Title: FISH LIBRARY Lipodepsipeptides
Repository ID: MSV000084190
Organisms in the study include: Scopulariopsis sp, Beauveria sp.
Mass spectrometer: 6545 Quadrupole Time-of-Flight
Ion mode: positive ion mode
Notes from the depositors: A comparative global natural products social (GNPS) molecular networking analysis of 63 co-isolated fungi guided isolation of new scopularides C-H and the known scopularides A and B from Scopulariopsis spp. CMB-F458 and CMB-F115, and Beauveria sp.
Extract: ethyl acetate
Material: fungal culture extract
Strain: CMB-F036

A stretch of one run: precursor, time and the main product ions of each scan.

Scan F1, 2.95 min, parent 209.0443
52.029 11
53.002 5
54.039 11
63.023 11
65.038 20
66.046 6
68.996 25
75.023 6
79.017 8
80.023 14
81.035 7
82.040 17
92.025 17
93.034 7
95.011 28
95.046 12
95.058 10
107.013 7
108.020 100
108.056 6
109.026 15
121.031 8
123.006 16
135.005 25
136.016 40
137.021 7
138.029 18
166.026 10

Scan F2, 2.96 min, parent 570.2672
59.063 2
85.068 5
123.117 2
237.070 3
238.076 1
271.072 1
276.127 2
281.150 3
282.143 4
299.116 2
307.147 1
312.132 1
385.208 2
400.142 5
412.173 2
412.211 1
413.163 2
427.217 1
435.206 1
443.208 3
471.194 1
542.280 11
543.270 8
543.292 4
544.272 1
567.092 1
570.269 100

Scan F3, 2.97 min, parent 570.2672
179.005 2
181.075 3
190.079 6
197.069 3
201.021 4
239.106 5
249.123 5
250.122 4
253.140 5
280.142 5
291.120 3
303.130 3
306.142 5
307.159 1
325.178 3
379.200 8
382.214 5
413.188 5
433.864 5
435.221 2
443.201 2
444.199 3
446.228 4
534.239 3
542.276 18
543.270 5
544.303 4
570.265 100

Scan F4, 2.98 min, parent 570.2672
64.978 6
225.116 3
265.124 9
278.095 2
280.135 5
382.145 2
400.119 6
407.203 7
415.407 13
421.180 2
439.191 7
542.266 12
543.269 13
570.267 100

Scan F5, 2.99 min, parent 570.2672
150.051 18
207.988 6
208.143 3
235.133 14
236.075 2
242.153 6
256.063 2
267.080 6
357.200 8
361.197 3
364.194 10
370.090 6
382.140 5
412.172 2
443.200 20
443.229 3
445.206 2
511.020 3
542.262 18
543.275 20
552.246 3
566.913 3
570.272 100

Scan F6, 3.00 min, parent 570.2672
239.117 3
265.130 13
267.116 6
315.021 4
319.017 21
356.202 4
383.219 7
389.183 3
400.121 7
439.214 9
449.221 2
454.195 2
475.327 5
509.274 5
524.149 8
542.277 13
543.281 7
570.269 100

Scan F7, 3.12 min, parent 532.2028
83.049 18
83.084 12
173.081 12
191.041 100
214.119 11
217.055 10
230.118 23
236.034 11
248.048 12
249.062 15
252.056 17
263.046 36
266.075 14
280.102 13
332.093 17
360.093 40
361.099 11
362.097 12
388.096 39
389.086 11
391.106 18
404.083 13
405.106 20
414.140 20
434.141 18
442.137 12
443.152 11
462.141 11

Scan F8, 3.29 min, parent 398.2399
74.021 3
114.065 4
119.083 10
161.105 10
190.066 12
197.109 10
210.117 4
252.087 1
398.234 100

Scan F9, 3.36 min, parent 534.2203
80.024 21
81.032 13
107.048 37
147.070 19
174.088 44
176.048 25
189.075 22
191.046 65
192.044 26
224.066 26
225.069 35
234.065 32
237.058 42
247.053 86
253.115 18
263.044 54
277.059 19
281.050 13
282.275 23
291.034 20
303.094 24
320.069 17
346.075 28
356.089 35
360.088 100
361.091 15
384.116 12
386.163 14

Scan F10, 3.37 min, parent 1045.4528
107.047 7
191.042 11
356.095 5
374.110 7
392.121 100
393.125 20
435.140 15
498.195 5

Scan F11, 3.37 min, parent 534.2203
92.048 7
107.053 19
173.081 39
174.090 36
175.047 10
187.105 13
191.040 100
192.047 5
224.065 35
225.069 11
247.060 6
248.043 11
252.062 58
263.046 5
267.075 28
277.058 20
279.111 7
281.055 12
294.088 17
295.114 8
297.115 7
329.093 16
332.103 8
333.099 8
347.676 15
360.083 17
361.091 6
392.380 14

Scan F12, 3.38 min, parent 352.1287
70.066 59
73.046 7
156.065 12
158.058 5
184.064 32
185.074 6
194.044 5
196.065 7
197.078 5
199.088 100
200.069 13
200.089 11
201.095 5
209.071 16
211.083 10
211.119 7
212.061 7
212.097 4
227.083 51
228.080 10
252.107 6
254.123 8
255.077 8

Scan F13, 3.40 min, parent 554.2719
69.065 13
79.051 8
83.016 11
103.051 1
119.083 6
133.101 13
145.096 14
162.137 8
183.059 7
249.113 8
307.157 2
322.153 8
323.111 7
325.188 2
326.158 9
340.199 4
427.213 5
428.213 8
456.214 3
483.203 8
495.306 3
526.274 17
526.947 2
527.278 10
554.269 100

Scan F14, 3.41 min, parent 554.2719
52.957 4
64.981 3
83.011 12
87.047 7
107.084 3
114.058 3
128.068 6
151.033 8
181.070 8
198.196 2
258.158 1
309.144 2
379.201 7
494.222 3
526.276 7
527.280 3
554.277 100

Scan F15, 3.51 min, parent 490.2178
72.081 67
120.081 98
131.050 28
133.105 17
174.129 18
175.039 67
219.149 100
255.133 7

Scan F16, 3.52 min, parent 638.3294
62.984 2
107.045 4
156.075 1
157.084 2
168.081 5
186.081 1
210.147 8
235.914 3
247.145 2
264.126 4
313.114 4
357.201 4
393.215 2
438.221 7
511.254 5
512.262 2
534.211 2
565.321 2
567.248 2
610.334 10
610.367 3
611.340 5
636.386 1
638.329 100

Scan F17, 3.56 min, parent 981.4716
387.163 7
438.216 19
439.221 4
466.211 100
467.212 37
484.217 6
502.223 5

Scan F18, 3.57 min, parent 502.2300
179.119 17
249.106 29
266.113 21
275.112 24
277.092 16
293.167 24
300.081 28
301.092 15
319.181 48
320.180 32
331.098 16
343.175 77
344.183 17
346.154 89
347.171 42
354.113 32
355.121 22
357.156 17
369.144 100
370.143 36
371.150 29
374.147 47
382.115 31
384.122 18
396.131 27
397.143 28
438.213 61
439.216 29

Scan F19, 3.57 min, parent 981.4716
387.169 4
438.216 14
466.212 100
467.213 32
468.213 5
484.220 6
502.228 5

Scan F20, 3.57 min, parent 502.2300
274.109 22
277.095 59
277.131 76
278.135 34
292.163 36
319.176 18
320.181 68
341.162 24
343.197 23
346.151 75
347.171 79
354.123 85
368.136 25
369.141 80
370.148 93
371.159 28
374.146 33
382.118 69
383.113 18
387.170 25
388.171 27
396.123 58
397.140 59
398.138 21
412.271 29
438.218 100
439.215 17
439.247 19

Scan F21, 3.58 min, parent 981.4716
387.171 4
438.214 14
466.211 100
467.213 24
468.212 6
484.218 9

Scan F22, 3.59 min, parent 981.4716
64.979 5
387.165 8
397.137 5
438.212 25
439.217 4
466.208 100
467.215 34
468.216 5
484.218 4
485.224 7
502.232 6
503.217 4
604.422 5

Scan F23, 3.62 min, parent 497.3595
87.041 100
90.978 26
107.073 88
222.804 9
238.212 87
241.153 39
329.250 57
330.243 39
436.198 36
497.357 72

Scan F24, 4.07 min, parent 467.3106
58.961 7
60.041 15
73.028 32
85.098 23
99.115 20
261.122 6
279.191 22
312.894 3
367.229 5
449.296 35
467.304 100

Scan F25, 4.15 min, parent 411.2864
201.132 21
277.808 19
411.288 100

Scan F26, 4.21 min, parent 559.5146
80.942 5
166.078 3
241.117 13
367.106 4
469.021 3
499.227 4
559.518 100

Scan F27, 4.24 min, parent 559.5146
321.178 5
389.233 2
458.185 1
480.272 5
514.207 8
559.518 100

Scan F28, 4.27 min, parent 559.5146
292.090 2
298.071 2
357.153 2
398.230 9
457.275 3
478.241 4
515.306 5
517.460 8
559.519 100

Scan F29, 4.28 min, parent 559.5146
57.070 18
183.081 3
202.986 6
471.153 3
559.518 100

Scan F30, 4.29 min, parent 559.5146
59.048 7
120.078 2
194.041 3
205.039 2
215.098 4
398.209 3
403.207 4
489.262 2
515.312 6
559.514 100

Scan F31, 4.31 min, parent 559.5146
166.064 3
261.195 4
433.295 1
465.984 4
489.266 4
515.329 8
557.164 2
559.511 100

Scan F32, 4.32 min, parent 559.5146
59.051 2
72.080 5
93.066 4
155.071 4
180.988 5
433.277 3
461.271 5
514.378 3
515.151 2
542.570 4
559.513 100

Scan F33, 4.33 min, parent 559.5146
86.097 3
282.180 5
458.289 1
518.085 2
559.512 100

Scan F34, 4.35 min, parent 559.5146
515.336 3
516.325 3
559.517 100

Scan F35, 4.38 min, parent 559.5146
73.064 8
123.079 8
146.073 1
284.106 4
415.273 2
473.263 5
477.350 4
515.328 4
557.557 2
559.519 100

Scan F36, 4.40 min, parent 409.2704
69.067 14
91.056 26
129.068 13
183.051 8
199.142 8
222.110 14
232.828 6
241.046 18
409.267 100

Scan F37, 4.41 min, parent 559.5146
64.975 4
210.153 3
264.159 2
386.127 5
513.382 6
559.516 100

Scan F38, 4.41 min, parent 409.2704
112.072 15
409.275 100

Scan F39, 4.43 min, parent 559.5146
152.066 5
155.098 4
366.354 5
541.419 3
541.494 7
557.842 2
559.513 100

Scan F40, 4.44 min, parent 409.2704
134.056 100
156.136 26

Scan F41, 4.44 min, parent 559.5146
81.017 6
110.028 3
122.095 1
140.063 6
146.025 7
433.813 4
516.380 2
544.403 1
559.512 100

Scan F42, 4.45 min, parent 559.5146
126.130 3
218.079 1
513.373 2
515.324 1
541.401 2
556.967 1
559.514 100

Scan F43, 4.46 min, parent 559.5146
129.016 1
419.082 3
469.353 2
497.283 5
513.367 4
515.311 1
516.320 4
557.392 1
559.516 100

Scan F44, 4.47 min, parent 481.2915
57.067 18
59.072 37
182.864 23
184.891 12
254.161 9
286.116 26
355.223 100
356.241 76
367.692 18
393.257 35
398.237 48
423.288 19
463.326 14
481.284 99

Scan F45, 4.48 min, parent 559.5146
64.977 4
81.028 2
243.057 2
250.224 6
257.112 3
265.138 4
305.221 2
362.776 6
437.259 2
483.366 3
515.332 3
516.326 4
559.514 100

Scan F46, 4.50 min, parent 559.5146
173.132 1
325.203 2
332.860 4
334.227 4
347.272 2
425.314 1
445.199 2
543.377 9
559.518 100

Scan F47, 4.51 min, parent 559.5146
59.047 5
64.977 3
154.085 3
248.208 2
285.076 1
310.306 6
319.273 2
348.954 6
515.315 5
556.136 2
559.516 100

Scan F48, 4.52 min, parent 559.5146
57.068 6
89.059 6
111.079 7
317.797 11
461.306 3
516.318 5
559.521 100

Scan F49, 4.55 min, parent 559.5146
64.979 2
71.084 5
89.062 4
115.079 5
121.099 2
297.064 5
342.244 2
412.267 2
421.369 3
457.269 3
526.820 3
549.810 1
559.513 100

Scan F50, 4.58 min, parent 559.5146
494.353 2
541.517 3
559.513 100

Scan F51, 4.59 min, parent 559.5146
64.978 3
299.141 3
479.144 1
516.316 2
559.516 100
